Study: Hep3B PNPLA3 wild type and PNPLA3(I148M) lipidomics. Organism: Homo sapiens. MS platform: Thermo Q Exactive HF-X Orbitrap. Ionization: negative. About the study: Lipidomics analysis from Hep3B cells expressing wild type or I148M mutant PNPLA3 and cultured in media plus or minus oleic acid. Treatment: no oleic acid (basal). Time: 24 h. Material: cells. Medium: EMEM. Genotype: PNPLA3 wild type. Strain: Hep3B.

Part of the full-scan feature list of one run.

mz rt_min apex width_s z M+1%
562.3876 7.54 3.0e5 7 1 27
859.4758 7.56 8.6e4 9 1 42
506.3615 7.56 5.6e4 8 1 44
717.5191 7.57 1.6e5 12 1 44
858.5491 7.62 5.0e4 15 - -
694.4665 7.67 9.7e4 16 1 46
717.4716 7.68 1.5e5 15 - -
624.4245 7.68 6.3e4 13 1 31
664.4350 7.73 4.8e4 7 1 54
718.4752 7.78 6.3e4 16 1 33
750.4836 7.79 4.3e4 5 - -
935.5069 7.81 3.7e4 8 1 64
214.3968 7.82 4.4e4 11 - -
885.4906 7.87 7.0e4 6 1 49
652.4350 7.96 4.7e4 6 1 48
228.9054 7.99 2.7e5 95 - -
779.4845 7.99 4.7e4 10 - -
879.5032 8.04 5.6e4 6 1 52
214.3991 8.05 3.8e4 16 - -
705.5192 8.13 1.2e5 12 1 35
901.5456 8.13 5.5e4 6 1 55
767.4875 8.16 1.3e5 8 1 45
297.0591 8.17 4.8e4 94 - -
829.4878 8.19 2.3e5 5 1 48
866.5555 8.20 7.3e4 12 - -
214.3965 8.20 5.3e4 21 - -
842.5557 8.22 2.3e5 20 1 46
221.8784 8.22 6.2e4 67 - -
804.4814 8.22 4.0e4 8 - -
665.4404 8.22 3.9e4 7 - -
935.5057 8.23 5.7e4 6 1 59
893.5335 8.23 3.8e4 5 - -
304.9140 8.23 3.8e4 69 - -
868.5696 8.28 6.9e4 26 - -
743.4875 8.29 1.9e5 25 1 51
754.5032 8.31 7.7e4 11 1 51
778.5033 8.31 5.9e4 12 1 41
896.5452 8.32 1.3e5 10 1 63
763.5613 8.32 7.7e4 16 1 49
735.5299 8.32 5.4e4 8 1 37
731.4882 8.34 1.1e5 15 1 40
690.4506 8.34 4.7e4 7 - -
704.4512 8.34 4.2e4 12 - -
754.4664 8.34 4.0e4 8 - -
691.4559 8.37 9.8e4 9 1 49
844.5666 8.37 5.4e4 23 - -
1082.6488 8.37 4.2e4 6 1 45
381.3375 8.39 3.0e5 6 1 23
791.4882 8.39 7.0e4 6 1 63
1269.7315 8.40 9.0e4 6 1 80
780.5190 8.40 6.4e4 18 1 53
708.4843 8.40 5.3e4 7 1 54
808.4922 8.42 4.4e4 7 1 61
212.9644 8.43 4.7e4 70 - -
731.5344 8.45 8.3e4 19 - -
520.3770 8.46 2.7e5 10 1 27
831.5184 8.46 1.2e5 9 1 58
864.5009 8.47 1.1e5 13 - -
219.8782 8.47 8.6e4 118 - -
752.4878 8.47 5.8e4 5 - -
932.4879 8.47 5.4e4 9 - -
678.4509 8.49 1.0e5 7 1 51
1040.6374 8.50 1.1e5 7 1 52
920.5955 8.50 8.5e4 7 1 65
946.2041 8.50 7.1e4 5 1 70
736.4925 8.50 6.4e4 11 - -
945.2031 8.50 5.6e4 11 - -
764.4996 8.52 7.9e4 5 1 36
780.4821 8.52 5.9e4 11 - -
865.5040 8.52 5.8e4 15 1 39
492.3822 8.52 5.3e4 8 - -
717.4718 8.54 2.0e5 7 1 42
355.3217 8.54 5.7e4 7 - -
730.4667 8.54 4.9e4 12 - -
446.9057 8.55 5.9e4 71 - -
761.5454 8.57 2.8e5 10 1 48
807.5180 8.58 5.0e4 18 1 66
776.4491 8.58 4.5e4 6 - -
550.3878 8.60 6.9e4 7 - -
514.8930 8.60 5.3e4 71 - -
1370.7774 8.61 5.8e4 6 1 82
387.1029 8.61 4.4e4 20 - -
846.5314 8.61 4.2e4 16 - -
872.5443 8.64 2.0e5 10 - -
522.3929 8.64 1.0e5 10 - -
693.4711 8.66 2.5e5 7 1 41
757.5026 8.66 8.0e4 24 - -
718.5746 8.67 1.7e5 28 1 57
901.5447 8.67 9.7e4 4 - -
220.8771 8.67 9.5e4 122 - -
891.5200 8.67 7.0e4 15 - -
666.4502 8.69 1.8e5 7 - -
222.8778 8.69 1.2e5 122 - -
873.5477 8.69 1.2e5 12 - -
767.4870 8.69 7.3e4 7 - -
269.2123 8.69 4.9e4 67 - -
929.4781 8.71 1.2e5 5 1 69
204.9398 8.71 5.0e4 10 - -
359.0708 8.71 4.9e4 30 - -
861.4905 8.72 3.4e5 6 1 46
1167.7011 8.72 3.2e5 6 1 58
831.5134 8.72 9.7e4 11 - -
302.8297 8.72 6.6e4 21 - -
212.8812 8.72 5.6e4 26 - -
286.0267 8.72 5.4e4 11 - -
594.4349 8.72 5.4e4 9 - -
530.3097 8.72 4.1e4 11 - -
610.4454 8.73 2.1e5 18 1 33
842.5562 8.73 1.8e5 8 1 41
736.5851 8.73 8.7e4 37 - -
703.5904 8.73 8.4e4 12 - -
762.5096 8.73 6.7e4 15 - -
227.0921 8.73 6.3e4 12 - -
997.4639 8.73 5.6e4 8 - -
236.9298 8.73 5.6e4 60 - -
224.8799 8.73 5.2e4 93 - -
1066.6526 8.75 3.0e5 7 1 61
802.4639 8.75 2.0e5 7 1 44
214.3950 8.75 1.7e5 19 - -
344.9790 8.75 7.4e4 73 - -
870.4507 8.75 7.1e4 7 - -
295.2277 8.75 6.2e4 18 - -
285.2070 8.75 4.4e4 16 - -
890.5166 8.77 1.2e5 22 - -
784.4920 8.77 9.5e4 8 1 47
737.5803 8.77 7.9e4 23 - -
216.8792 8.77 7.8e4 104 - -
250.9644 8.77 5.9e4 41 - -
923.4914 8.78 1.1e5 5 - -
595.3252 8.78 8.7e4 17 - -
764.6071 8.78 8.0e4 27 - -
203.0597 8.78 7.2e4 20 - -
239.0920 8.78 5.3e4 11 - -
215.1286 8.78 5.0e4 22 - -
815.5610 8.80 1.7e5 9 1 42
830.5950 8.80 1.2e5 15 - -
481.3320 8.80 1.1e5 18 - -
243.1600 8.80 6.5e4 17 - -
1159.4560 8.80 5.3e4 10 - -
730.4667 8.80 4.9e4 10 - -
495.4779 8.80 4.6e4 8 - -
812.5857 8.81 1.6e5 16 - -
819.5896 8.81 1.6e5 12 - -
1017.4627 8.81 1.4e5 15 1 49
1023.4795 8.83 1.8e5 11 1 68
949.4743 8.83 1.6e5 12 - -
766.5241 8.83 1.0e5 14 - -
294.1793 8.83 8.4e4 12 - -
754.5040 8.83 6.8e4 9 - -
744.5947 8.83 6.8e4 19 - -
204.8794 8.83 6.7e4 15 - -
691.5554 8.83 6.2e4 24 - -
1091.4689 8.84 1.0e5 13 1 46
884.5290 8.84 7.6e4 10 - -
791.6122 8.84 6.3e4 15 - -
286.0267 8.84 5.1e4 9 - -
473.2824 8.86 1.8e5 14 1 39
898.5611 8.86 1.6e5 12 1 75
819.0990 8.86 1.1e5 10 3 224
221.1542 8.86 7.9e4 16 - -
233.9302 8.86 7.9e4 14 - -
1153.4356 8.86 6.5e4 8 - -
820.9604 8.86 6.2e4 11 - -
383.3530 8.86 6.0e4 21 - -
1221.4241 8.86 5.8e4 7 - -
297.1618 8.86 5.8e4 16 - -
243.1233 8.86 5.0e4 9 - -
760.5150 8.86 5.0e4 9 - -
249.0329 8.86 4.8e4 18 - -
205.1353 8.86 4.3e4 8 - -
749.6023 8.87 3.3e5 18 1 54
904.6005 8.87 2.4e5 5 1 38
681.6151 8.87 2.1e5 10 1 39
1640.0421 8.87 1.8e5 8 1 100
743.5947 8.87 1.8e5 9 - -
839.6185 8.87 1.4e5 15 1 68
621.4539 8.87 1.1e5 8 - -
1085.4499 8.87 1.0e5 10 1 62
826.3985 8.87 8.6e4 11 - -
210.8835 8.87 7.2e4 19 - -
205.1306 8.87 5.5e4 7 - -
743.4870 8.89 3.2e5 7 1 50
895.5483 8.89 3.2e5 6 1 55
816.6072 8.89 1.9e5 12 - -
797.5997 8.89 1.3e5 16 - -
812.7255 8.89 9.6e4 8 - -
294.9505 8.89 9.2e4 17 - -
903.4783 8.89 8.0e4 9 1 86
311.2226 8.89 6.9e4 19 - -
242.1758 8.89 6.7e4 10 - -
329.2332 8.89 6.3e4 15 - -
455.4104 8.89 6.2e4 17 - -
271.2280 8.89 5.9e4 12 - -
827.4146 8.89 4.5e4 4 - -
210.9687 8.89 4.5e4 29 - -
811.5828 8.90 3.1e5 18 - -
795.5878 8.90 2.9e5 27 1 60
829.5918 8.90 1.9e5 16 - -
407.1685 8.90 1.7e5 29 1 24
794.5537 8.90 1.1e5 7 - -
552.4633 8.90 1.1e5 7 - -
950.4780 8.90 1.0e5 11 - -
922.5609 8.90 9.7e4 11 1 63
788.5257 8.90 9.4e4 12 - -
933.5001 8.90 7.1e4 5 - -
204.8847 8.90 5.6e4 13 - -
792.6166 8.90 5.5e4 15 - -
211.0972 8.90 4.9e4 44 - -
226.9655 8.90 3.7e4 15 - -
659.5125 8.92 2.8e5 12 1 41
620.4508 8.92 2.8e5 7 - -
795.6348 8.92 2.2e5 20 - -
1257.7305 8.92 8.2e4 5 - -
1001.4861 8.92 7.1e4 9 - -
430.0690 8.92 6.8e4 56 - -
743.6344 8.92 6.3e4 35 - -
728.6036 8.92 5.9e4 9 - -
843.5044 8.93 1.5e5 6 - -
221.8784 8.93 6.0e4 25 - -
758.5423 8.95 7.1e4 8 - -
807.5151 8.95 7.0e4 5 - -
870.4518 8.95 6.9e4 7 - -
216.8792 8.95 6.6e4 14 - -
956.5598 8.95 4.8e4 5 - -
813.4925 8.96 1.1e5 12 - -
1066.6545 8.96 5.6e4 5 1 93
684.4610 8.96 3.7e4 4 - -
1354.7847 8.98 1.6e5 7 1 91
787.5222 8.98 1.5e5 14 - -
520.9098 8.98 5.9e4 11 - -
297.0590 8.98 3.9e4 24 - -
857.5312 8.99 1.4e5 8 1 59
843.5584 8.99 7.9e4 13 - -
378.9182 8.99 5.2e4 28 - -
348.9540 8.99 4.5e4 11 - -
387.1027 8.99 4.3e4 24 - -
718.5746 9.01 1.2e5 13 - -
275.0762 9.01 6.5e4 30 - -
814.4935 9.01 5.9e4 10 - -
834.5089 9.02 7.6e4 6 1 35
815.5608 9.02 4.5e4 22 - -
730.4670 9.04 1.3e5 10 1 44
891.5196 9.04 4.1e4 13 - -
314.1122 9.06 5.6e4 36 - -
227.9815 9.06 4.8e4 23 - -
881.4781 9.06 4.3e4 14 - -
310.9309 9.07 4.8e4 51 - -
701.5841 9.08 3.0e5 56 - -
808.5174 9.08 7.1e4 11 - -
783.5195 9.08 6.2e4 15 - -
283.1914 9.08 3.7e4 11 - -
820.5665 9.08 3.7e4 5 - -
704.4667 9.12 2.4e5 7 - -
749.5981 9.12 1.9e5 27 1 51
705.4707 9.12 1.7e5 7 1 33
663.4805 9.12 1.5e5 11 - -
269.2122 9.12 4.7e4 22 - -
359.0707 9.12 4.6e4 27 - -
1219.6914 9.12 4.0e4 4 - -
793.5419 9.13 4.4e4 9 - -
858.4734 9.15 1.3e5 13 1 51
718.4676 9.15 9.9e4 14 - -
285.2072 9.15 5.4e4 18 - -
1423.0494 9.15 5.0e4 8 - -
722.1462 9.15 4.3e4 12 - -
790.4856 9.16 3.5e5 14 1 41
745.1801 9.16 3.9e4 5 - -
794.5569 9.18 1.1e5 12 - -
807.5154 9.18 8.9e4 9 - -
926.4613 9.18 6.7e4 15 - -
304.9139 9.18 3.9e4 22 - -
277.1445 9.18 3.8e4 8 - -
662.4767 9.19 3.3e5 14 - -
802.4639 9.19 1.3e5 7 1 44
792.5400 9.19 8.3e4 29 - -
784.5199 9.19 7.2e4 15 - -
682.6187 9.19 5.7e4 6 - -
870.4527 9.19 5.1e4 5 - -
852.4566 9.19 4.9e4 14 - -
1011.4826 9.19 4.1e4 6 - -
716.5320 9.21 1.5e5 8 1 37
875.5081 9.21 6.2e4 12 - -
988.4307 9.21 4.5e4 9 - -
950.5147 9.21 3.8e4 6 - -
844.5694 9.22 5.7e4 24 1 73
703.5906 9.22 5.2e4 25 - -
242.9944 9.22 4.3e4 27 - -
249.0335 9.24 3.7e4 5 - -
657.4986 9.25 9.8e4 6 - -
788.5236 9.25 6.1e4 10 - -
868.5702 9.25 5.4e4 25 - -
889.5213 9.25 5.4e4 10 - -
878.5169 9.25 4.3e4 6 - -
486.9968 9.25 4.2e4 35 - -
634.4452 9.27 1.6e5 8 1 34
731.4865 9.27 7.2e4 6 - -
678.4713 9.28 4.9e4 10 1 68
1054.6525 9.30 2.5e5 7 1 48
559.4002 9.30 6.5e4 5 - -
629.4424 9.30 5.9e4 21 - -
916.5322 9.31 6.5e4 18 1 55
732.4873 9.31 5.0e4 11 - -
326.1876 9.31 4.7e4 36 - -
692.4651 9.31 4.3e4 5 - -
831.5034 9.33 1.5e5 6 1 57
214.3960 9.33 8.9e4 13 - -
752.5264 9.33 6.6e4 20 - -
748.5925 9.33 6.0e4 3 - -
756.4826 9.34 2.0e5 9 1 55
884.4880 9.34 1.2e5 22 - -
730.4671 9.34 1.2e5 9 - -
743.6339 9.34 6.3e4 12 - -
239.1287 9.34 4.8e4 24 - -
227.0921 9.34 4.4e4 18 - -
756.5170 9.34 4.3e4 5 - -
748.8993 9.34 3.8e4 10 - -
940.5673 9.36 3.3e5 5 1 43
828.4798 9.36 2.3e5 7 - -
1017.4929 9.36 1.7e5 5 1 50
1287.7414 9.36 6.9e4 6 - -
878.4713 9.36 6.8e4 21 - -
1585.0306 9.36 6.7e4 6 - -
839.5061 9.36 6.3e4 19 1 70
890.4511 9.36 6.3e4 4 - -
682.6183 9.36 5.9e4 5 - -
782.5334 9.36 5.3e4 17 - -
742.5836 9.36 5.2e4 6 - -
842.6323 9.36 4.8e4 6 - -
702.5874 9.37 1.5e5 50 - -
1085.4806 9.37 8.4e4 5 - -
826.5237 9.37 6.6e4 5 - -
1079.4645 9.37 5.4e4 5 - -
329.2333 9.37 4.5e4 10 - -
256.9550 9.37 3.8e4 7 - -
689.4951 9.39 1.6e5 18 - -
1011.4785 9.39 7.7e4 5 - -
226.9655 9.39 5.1e4 14 - -
837.5481 9.40 2.9e5 13 1 34
924.5768 9.40 9.6e4 12 - -
860.5912 9.40 7.5e4 10 - -
813.5452 9.40 7.3e4 19 - -
885.4921 9.40 6.8e4 22 - -
946.4592 9.40 5.3e4 18 - -
728.4488 9.40 4.1e4 7 - -
748.1351 9.40 4.1e4 5 - -
751.5236 9.42 2.7e5 21 - -
754.5042 9.42 1.6e5 7 1 45
975.5221 9.42 8.5e4 8 1 90
918.5474 9.42 7.9e4 10 - -
799.5773 9.42 4.4e4 10 - -
295.2276 9.42 3.8e4 14 - -
742.5489 9.43 2.9e5 11 1 37
871.5502 9.43 8.1e4 7 1 67
952.4756 9.43 7.4e4 21 - -
809.5277 9.43 6.9e4 6 - -
1503.0467 9.43 4.8e4 4 - -
230.9860 9.43 4.3e4 13 - -
786.5308 9.45 9.4e4 15 - -
934.5034 9.45 8.0e4 6 - -
748.5925 9.45 6.9e4 4 - -
818.5075 9.45 6.0e4 16 - -
359.0707 9.45 3.8e4 4 - -
866.5163 9.46 2.2e5 10 1 45
387.1026 9.46 3.8e4 9 - -
680.4663 9.48 2.3e5 8 1 38
744.4856 9.48 6.2e4 20 - -
690.4994 9.48 4.9e4 19 - -
608.4505 9.49 7.1e4 6 - -
911.5079 9.49 4.3e4 6 - -
721.5506 9.52 1.8e5 11 1 39
706.4663 9.52 1.2e5 8 - -
369.3372 9.52 6.1e4 12 - -
958.4378 9.52 5.8e4 9 - -
356.1440 9.52 5.0e4 28 - -
283.1915 9.52 4.7e4 9 - -
530.3103 9.52 4.6e4 8 - -
804.5309 9.54 2.7e5 6 1 50
890.4509 9.54 1.0e5 7 1 67
964.4541 9.54 6.4e4 7 - -
904.4877 9.54 5.3e4 6 - -
787.5338 9.54 4.3e4 15 - -
804.5735 9.54 4.3e4 14 - -
796.6362 9.54 4.2e4 12 - -
896.4670 9.55 1.4e5 9 1 74
874.4844 9.55 1.1e5 9 1 67
1511.0148 9.55 6.1e4 5 - -
846.4531 9.55 5.8e4 7 - -
285.2071 9.55 5.4e4 19 - -
869.5195 9.57 1.7e5 6 1 72
843.5203 9.57 1.3e5 15 - -
778.4646 9.57 1.2e5 8 1 71
744.5200 9.57 6.9e4 12 - -
1536.0252 9.57 4.3e4 7 1 119
652.4559 9.58 1.2e5 12 1 55
791.6125 9.58 6.5e4 22 - -
711.4440 9.58 5.6e4 6 - -
482.3359 9.60 4.8e4 8 - -
483.4419 9.60 4.8e4 45 - -
901.5061 9.61 7.9e4 6 - -
895.5363 9.61 5.0e4 8 - -
